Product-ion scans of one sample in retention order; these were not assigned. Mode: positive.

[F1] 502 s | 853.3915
DOMINANT (>20%): 595.2702 / 596.2735 / 641.2757 / 853.3911
INTERMEDIATE (5-20%): 341.0456 / 623.2650 / 642.2785
MINOR (<5%): 123.0415 / 369.0402 / 599.1697 / 624.2678

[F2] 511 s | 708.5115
DOMINANT (>20%): 495.2659 / 551.3283 / 552.3318 / 607.3912 / 608.3948
INTERMEDIATE (5-20%): 439.2036 / 496.2690 / 663.4538 / 664.4557
MINOR (<5%): 123.0417

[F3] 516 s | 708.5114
DOMINANT (>20%): 495.2659 / 551.3284 / 552.3318 / 607.3911
INTERMEDIATE (5-20%): 439.2029 / 496.2691 / 608.3946 / 663.4534
MINOR (<5%): 664.4572

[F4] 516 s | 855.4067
DOMINANT (>20%): 597.2859 / 643.2914 / 855.4073
INTERMEDIATE (5-20%): 341.0457 / 369.0407 / 598.2890 / 625.2809 / 644.2944
MINOR (<5%): 599.1673

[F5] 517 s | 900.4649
DOMINANT (>20%): 597.2861 / 855.4075 / 856.4096
INTERMEDIATE (5-20%): 598.2892 / 625.2810 / 643.2912
MINOR (<5%): 369.0406 / 837.3981

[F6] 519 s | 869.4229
DOMINANT (>20%): 611.3016 / 612.3048 / 657.3069 / 869.4232
INTERMEDIATE (5-20%): 355.0608 / 639.2968
MINOR (<5%): 658.3114

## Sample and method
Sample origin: Mycobacterium sp. OK887
MS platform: Q Exactive
Preparation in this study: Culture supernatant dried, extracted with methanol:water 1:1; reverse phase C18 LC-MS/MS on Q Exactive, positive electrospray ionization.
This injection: strain: Mycobacterium sp. OK887; extract: methanol-water (1:1); medium: R2A; material: culture supernatant; method: C18 reverse phase, positive mode, Q Exactive
Study: Populus trees 153 microbial isolates
